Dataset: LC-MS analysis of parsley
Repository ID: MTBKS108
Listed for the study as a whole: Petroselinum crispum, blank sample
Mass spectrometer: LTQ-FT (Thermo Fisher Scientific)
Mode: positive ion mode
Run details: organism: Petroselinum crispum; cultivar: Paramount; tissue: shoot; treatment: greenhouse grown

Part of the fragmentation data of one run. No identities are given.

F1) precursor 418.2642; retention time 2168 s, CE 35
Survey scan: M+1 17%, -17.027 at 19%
401.2661=100

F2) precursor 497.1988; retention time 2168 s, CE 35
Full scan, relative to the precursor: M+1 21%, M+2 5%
185.0873=5 207.1844=4 211.9911=5 302.2811=7 316.9863=4 335.0494=100 368.4006=6 377.3559=4 408.0944=7 427.1384=5 433.0767=4 436.3336=7 437.2673=20 455.2564=76 461.3083=18 478.3878=15 479.2874=96 487.2415=5

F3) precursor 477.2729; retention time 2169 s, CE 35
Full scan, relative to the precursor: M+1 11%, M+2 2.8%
297.1583=52 298.1306=100

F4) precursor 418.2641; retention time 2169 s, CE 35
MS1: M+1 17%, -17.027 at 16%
401.2102=100

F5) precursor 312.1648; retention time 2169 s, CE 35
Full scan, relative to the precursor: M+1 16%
138.0487=16 149.1642=4 150.0689=5 163.1115=9 165.0367=11 176.9788=7 196.1244=6 204.0586=6 208.0732=9 212.8004=5 221.7988=6 225.1889=6 240.0682=58 242.0606=5 247.8201=7 266.1328=20 269.7686=20 280.2022=15 284.0659=29 294.2175=71 295.0477=100 298.0136=8

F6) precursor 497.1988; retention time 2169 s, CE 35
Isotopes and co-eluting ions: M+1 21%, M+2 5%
246.0319=4 307.1759=5 335.1513=17 336.2338=69 409.7579=12 436.4609=7 438.2057=24 452.0495=6 455.0053=7 456.2901=34 462.3366=4 479.6688=23 480.2856=100 481.3026=11

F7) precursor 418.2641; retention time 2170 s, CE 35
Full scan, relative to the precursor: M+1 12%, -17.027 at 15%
401.1853=100

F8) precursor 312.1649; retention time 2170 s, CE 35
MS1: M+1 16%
98.9411=7 107.9440=5 137.1772=8 161.9448=5 162.8295=8 178.0293=4 209.9143=5 222.0807=8 231.1704=9 240.1532=100 251.2919=9 266.1446=21 267.2297=11 268.3016=6 269.8927=13 274.3017=8 280.1859=12 294.2473=93 294.9955=61 296.9653=22 298.1310=10

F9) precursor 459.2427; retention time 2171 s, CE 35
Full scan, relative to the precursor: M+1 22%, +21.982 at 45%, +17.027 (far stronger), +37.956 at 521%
178.0580=9 193.1408=9 253.1896=8 269.2595=9 273.9768=8 291.2661=7 312.3172=8 327.0771=19 329.0965=8 330.2631=23 335.2832=17 339.3663=7 369.3472=9 381.1467=19 389.3125=12 401.2162=12 410.7653=11 414.1237=11 424.7239=7 441.1516=100 442.3806=12 450.8239=21

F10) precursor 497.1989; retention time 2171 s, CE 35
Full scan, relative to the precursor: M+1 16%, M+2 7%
182.9876=4 302.2751=6 331.2357=4 335.2194=47 336.2275=100 378.1404=5 415.8951=6 437.0519=16 438.5103=14 455.3634=8 456.2978=18 462.2950=16 479.3026=9 480.2884=62 481.0960=5

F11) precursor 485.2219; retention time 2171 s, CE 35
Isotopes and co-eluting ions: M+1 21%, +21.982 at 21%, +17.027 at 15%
267.2324=6 305.0971=15 321.3433=9 322.7728=8 333.1236=6 333.9556=5 335.0680=9 338.9895=5 395.1572=12 397.1145=100 407.8073=7 418.8195=12 448.9839=4 451.5471=12 455.1249=9 467.2205=60 468.2899=12 469.1070=11

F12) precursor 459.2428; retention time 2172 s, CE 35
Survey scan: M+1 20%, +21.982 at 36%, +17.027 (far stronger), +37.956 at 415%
156.8553=5 181.2064=4 311.2357=10 312.1877=7 329.1736=6 330.3432=5 333.1896=7 339.3023=5 375.2852=8 380.9914=13 389.1848=8 390.2012=4 410.8214=6 415.2708=14 422.9785=5 429.2480=7 440.2829=7 441.2471=100 442.1664=11 444.1388=6 450.3137=9

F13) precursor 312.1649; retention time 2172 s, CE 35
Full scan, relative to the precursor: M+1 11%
191.1421=7 200.2243=5 224.1490=7 240.2276=100 266.1736=9 277.3458=5 279.0217=7 280.1343=16 284.0942=20 295.2845=5

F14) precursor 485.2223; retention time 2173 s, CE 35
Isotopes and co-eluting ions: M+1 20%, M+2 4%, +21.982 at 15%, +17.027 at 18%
198.8539=11 217.0553=19 229.0500=11 244.2310=6 272.1367=12 291.3336=10 305.3768=9 309.2130=11 320.8830=10 336.8800=12 339.0017=41 346.9882=6 397.1957=43 407.6730=21 424.3719=13 425.1659=8 436.4022=23 441.2370=26 449.2680=33 457.0709=21 467.1841=100 476.2596=15

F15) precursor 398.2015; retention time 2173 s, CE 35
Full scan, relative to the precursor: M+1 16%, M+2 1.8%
131.0089=33 162.9680=58 201.0253=13 218.9647=4 237.1279=100 381.3015=5

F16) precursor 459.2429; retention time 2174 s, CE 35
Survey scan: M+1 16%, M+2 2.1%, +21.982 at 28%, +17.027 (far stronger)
198.9182=10 207.0713=11 208.2076=6 289.1334=8 295.2315=9 298.3327=6 302.9622=5 317.3637=24 328.2620=5 333.8503=6 339.1006=12 369.1892=5 380.6788=5 385.2669=17 399.1416=12 415.4412=7 423.2775=37 432.2237=7 441.2513=100 442.4263=6

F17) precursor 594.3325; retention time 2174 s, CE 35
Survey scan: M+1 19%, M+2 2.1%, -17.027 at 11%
415.2354=100

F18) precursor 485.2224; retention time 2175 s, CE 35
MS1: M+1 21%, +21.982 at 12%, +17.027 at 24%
190.8683=9 204.1629=11 248.8994=15 255.2772=14 260.1876=11 275.2954=14 288.2274=16 301.2186=8 309.0680=35 319.1482=10 320.6537=44 322.1878=12 323.1049=40 333.2870=14 335.2960=22 347.3565=12 353.3452=22 397.1468=100 420.2115=11 428.4728=21 441.2487=21 467.2817=97

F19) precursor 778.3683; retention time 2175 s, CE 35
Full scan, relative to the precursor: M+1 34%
362.3018=7 378.1179=11 397.3467=6 512.2465=6 580.2388=4 601.2570=9 602.3298=28 616.1766=100 742.3631=9 760.2197=13 765.8759=19

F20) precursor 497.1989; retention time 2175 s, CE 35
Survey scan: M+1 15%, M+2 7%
335.1125=74 336.2112=100 337.2463=5 369.1672=5 414.7597=7 437.1149=16 438.4332=9 439.9836=4 455.3191=19 456.3183=9 480.1807=47 483.9778=6 488.9402=6

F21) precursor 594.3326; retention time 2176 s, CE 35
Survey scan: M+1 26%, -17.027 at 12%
415.2258=100

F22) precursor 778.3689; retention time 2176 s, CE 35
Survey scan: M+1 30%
320.1113=7 378.1724=26 398.3004=9 424.5124=5 475.9283=10 482.2320=12 483.4828=9 530.1876=8 562.3718=5 588.0392=8 601.3085=25 602.2650=82 607.7866=14 616.2458=100 645.2241=7 646.3199=8 649.4983=8 656.8049=6 673.1584=5 743.0981=11 745.6957=6 760.2155=65

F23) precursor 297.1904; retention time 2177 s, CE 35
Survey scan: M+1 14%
89.0063=16 103.0384=100 132.9900=66 146.9554=62 177.0030=36 191.1139=7 209.0237=15 221.0328=10 253.1574=14 279.0187=6

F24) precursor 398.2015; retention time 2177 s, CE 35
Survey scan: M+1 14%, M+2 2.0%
130.9656=17 160.9515=15 163.0484=86 189.0165=9 219.0286=12 237.0883=100 259.8770=4 376.0454=4 381.3077=10 389.8191=14

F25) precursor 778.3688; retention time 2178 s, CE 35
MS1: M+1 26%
332.3722=14 378.3022=8 448.4943=6 451.0963=13 479.2791=8 529.7242=6 540.1323=13 542.1155=5 577.2665=8 586.2549=5 588.2427=7 598.1086=10 601.6708=6 602.4247=41 616.2175=100 685.9282=7 716.1274=6 733.8469=13 734.4832=9 742.0634=6 760.0942=36 761.1666=7

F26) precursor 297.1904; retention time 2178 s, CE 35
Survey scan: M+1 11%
88.9013=16 102.9825=100 133.0110=68 146.9976=65 176.9824=35 190.7806=14 209.0834=17 221.0331=10 253.1207=11

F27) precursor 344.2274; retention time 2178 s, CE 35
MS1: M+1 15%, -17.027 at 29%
327.1724=100

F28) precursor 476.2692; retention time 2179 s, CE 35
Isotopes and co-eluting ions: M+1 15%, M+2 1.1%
297.1118=55 298.1475=48 299.1349=100

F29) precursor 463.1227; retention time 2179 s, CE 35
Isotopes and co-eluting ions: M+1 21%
301.0622=100

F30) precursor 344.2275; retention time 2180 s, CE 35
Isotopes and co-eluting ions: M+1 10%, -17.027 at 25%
327.1728=100

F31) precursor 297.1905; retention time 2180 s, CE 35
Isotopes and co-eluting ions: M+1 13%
89.0287=14 102.9286=100 132.9790=63 147.0712=58 177.0594=33 190.8566=13 209.1044=13 220.9564=12 253.0192=12

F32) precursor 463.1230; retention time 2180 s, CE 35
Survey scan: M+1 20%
301.1099=100

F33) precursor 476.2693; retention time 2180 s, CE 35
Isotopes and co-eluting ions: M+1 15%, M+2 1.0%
297.1260=47 298.1237=43 299.2406=100

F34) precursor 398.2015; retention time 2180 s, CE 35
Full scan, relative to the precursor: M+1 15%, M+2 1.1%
131.0542=10 163.0715=56 201.1228=20 219.2165=13 220.1530=5 237.0694=100 277.0081=6 325.0723=8 335.3272=18 351.3075=8 352.3159=6 368.1821=6 381.0925=26

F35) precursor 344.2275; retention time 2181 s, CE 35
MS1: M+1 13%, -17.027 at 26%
327.1676=100

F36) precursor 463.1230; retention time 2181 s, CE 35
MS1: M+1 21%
301.0743=100

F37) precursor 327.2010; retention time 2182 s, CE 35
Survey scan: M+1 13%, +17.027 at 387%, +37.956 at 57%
132.9712=100 177.1257=41 220.9954=25 239.0972=21 265.0187=5 283.2068=15 309.1081=11

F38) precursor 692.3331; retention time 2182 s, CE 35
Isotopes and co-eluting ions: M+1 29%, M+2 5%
384.3299=7 428.6885=8 431.1413=21 443.1804=10 463.1979=20 475.1677=8 493.0262=7 498.3032=18 501.6860=9 502.5831=23 508.1999=11 517.2336=8 529.1209=16 530.2452=56 534.7722=14 565.2488=25 642.2526=11 654.1017=13 656.4048=12 673.5244=31 674.2656=100 675.1733=15

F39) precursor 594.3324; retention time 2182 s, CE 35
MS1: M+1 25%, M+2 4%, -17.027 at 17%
415.4096=55 416.2487=100 577.1221=9

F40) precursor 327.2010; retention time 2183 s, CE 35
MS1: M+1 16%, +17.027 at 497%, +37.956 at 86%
132.9553=100 177.0944=40 221.0607=20 239.1512=20 265.0826=4 283.2057=15 309.0116=10

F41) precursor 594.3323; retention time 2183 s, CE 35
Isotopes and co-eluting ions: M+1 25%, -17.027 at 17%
415.2300=39 416.2802=100 577.1833=10

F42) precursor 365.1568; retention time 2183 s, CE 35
178.1973=28 185.0703=36 188.8807=26 215.1126=100 239.0551=20 246.0075=16 256.7123=53 276.8401=69 288.1806=26 318.2356=36 319.1315=59 328.2994=18 335.1920=30 336.9141=22 347.1707=89 348.0464=69

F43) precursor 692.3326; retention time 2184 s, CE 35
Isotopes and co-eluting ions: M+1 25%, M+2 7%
247.0630=14 354.2113=22 419.0743=11 450.8657=8 468.1291=10 474.3597=8 508.0410=10 516.1369=10 517.1315=10 526.9498=9 529.9990=37 542.1639=11 546.4611=9 567.9247=9 582.5183=17 617.2231=11 638.2330=9 643.7396=12 648.3196=16 656.3091=49 674.0095=100 674.9995=12

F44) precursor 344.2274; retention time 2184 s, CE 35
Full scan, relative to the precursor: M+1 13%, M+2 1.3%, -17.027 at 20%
166.1210=6 299.0377=7 309.2576=4 327.1838=17 328.1622=100

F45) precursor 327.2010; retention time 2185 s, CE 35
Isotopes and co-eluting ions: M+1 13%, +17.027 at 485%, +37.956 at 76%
133.0269=100 176.9789=42 220.9692=23 239.0604=22 265.0752=4 283.2260=17 309.0293=9

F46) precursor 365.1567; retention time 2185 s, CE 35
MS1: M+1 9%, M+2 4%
185.0447=28 201.0728=42 231.8102=24 252.1415=34 259.0613=24 310.2469=35 315.3268=14 318.3821=14 321.3150=56 328.2348=40 341.7047=41 347.2755=100

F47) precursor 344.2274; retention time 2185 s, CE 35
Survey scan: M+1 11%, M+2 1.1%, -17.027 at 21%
164.9886=4 166.0104=4 327.3340=12 328.2065=100

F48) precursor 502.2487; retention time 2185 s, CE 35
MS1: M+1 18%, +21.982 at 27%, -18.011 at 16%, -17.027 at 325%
201.2198=17 235.2076=16 302.0520=58 314.0892=21 322.3836=36 327.2639=20 338.2706=100 339.9224=15 340.7814=16 350.8496=17 362.2963=13 373.3193=22 401.0620=13 412.3091=23 427.1491=53 433.2538=38 453.9982=16 464.6592=16 472.4716=15 484.2225=84 485.1647=49 492.9715=20

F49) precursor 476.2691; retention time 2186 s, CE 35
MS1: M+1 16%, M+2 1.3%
297.1552=100

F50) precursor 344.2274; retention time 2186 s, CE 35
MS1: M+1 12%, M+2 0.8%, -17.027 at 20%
146.9992=8 147.9395=8 164.9240=10 166.0298=13 309.8495=5 327.2378=14 328.2878=100

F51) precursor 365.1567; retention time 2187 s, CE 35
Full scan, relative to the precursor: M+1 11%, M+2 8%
174.9478=8 189.0516=11 200.9203=11 256.1862=14 272.3058=11 274.7542=47 279.0763=11 289.2984=26 299.0626=9 307.1527=17 307.8266=64 337.1908=19 347.2480=100

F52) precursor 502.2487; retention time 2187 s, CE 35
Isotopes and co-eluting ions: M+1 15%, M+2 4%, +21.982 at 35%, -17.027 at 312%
229.8649=26 284.3032=25 302.2210=43 314.3409=38 322.0499=19 335.2472=39 338.1187=54 340.1314=24 341.2617=33 370.3857=36 373.1439=48 383.8345=25 413.4032=27 414.2303=22 427.1635=100 433.0114=24 449.1080=21 465.1369=36 472.2733=53 484.0480=75 485.0123=69 493.8020=25

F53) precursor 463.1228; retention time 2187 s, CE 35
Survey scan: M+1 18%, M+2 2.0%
301.1387=51 302.0381=100

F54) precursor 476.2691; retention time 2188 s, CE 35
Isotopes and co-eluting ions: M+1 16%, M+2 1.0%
297.0643=100

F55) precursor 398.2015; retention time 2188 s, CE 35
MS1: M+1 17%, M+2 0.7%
114.8698=5 134.9924=8 164.9579=12 201.1104=19 218.8918=38 220.0705=10 258.7299=24 265.0777=12 278.1623=6 289.1451=7 294.0848=8 294.9144=32 326.9953=6 336.2090=4 338.3944=5 350.2465=9 352.0733=6 362.1257=11 363.2312=7 380.3752=100 381.3748=15

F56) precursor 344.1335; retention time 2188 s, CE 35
146.9858=6 164.9666=9 327.1506=100

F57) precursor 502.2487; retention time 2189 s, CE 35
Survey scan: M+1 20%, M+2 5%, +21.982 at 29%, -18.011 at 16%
203.0404=29 220.7971=19 311.2544=27 319.8698=21 331.3775=28 338.1911=62 339.0768=24 340.2398=54 399.6998=21 402.1452=19 413.6511=38 421.3495=30 427.2559=97 433.2187=34 448.1625=20 458.2046=42 466.8000=31 472.2173=41 474.2583=39 484.0655=100 485.2235=68 493.0688=29

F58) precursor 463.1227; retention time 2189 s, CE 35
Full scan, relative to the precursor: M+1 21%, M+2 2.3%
301.1008=74 302.0656=100

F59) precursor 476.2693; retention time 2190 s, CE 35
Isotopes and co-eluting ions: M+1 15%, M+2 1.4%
297.1041=100

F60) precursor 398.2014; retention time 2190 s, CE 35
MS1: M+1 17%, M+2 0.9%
116.1108=23 150.1519=24 153.1278=16 177.0755=19 189.1090=21 219.0290=100 258.9276=48 265.0498=25 295.0496=37 300.3439=20 310.9640=35 326.9953=55 331.2836=47 336.3588=21 338.3691=49 348.3326=19 370.3156=22 379.9765=49 380.6553=35 383.0709=41 384.1978=18 389.3874=22

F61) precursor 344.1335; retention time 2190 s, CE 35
147.0334=11 164.9746=17 327.1450=100

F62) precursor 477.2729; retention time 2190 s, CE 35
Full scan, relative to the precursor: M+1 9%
297.1744=58 298.1487=100

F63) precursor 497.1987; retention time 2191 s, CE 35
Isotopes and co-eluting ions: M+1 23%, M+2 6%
143.9306=4 160.8950=20 317.3911=4 333.9911=12 335.2429=100 340.2916=4 377.1523=9 378.2534=5 406.3932=6 409.1933=5 437.2437=16 452.1160=8 453.3131=15 461.1106=9 467.1690=7 478.1822=14 479.1880=76 480.2431=23
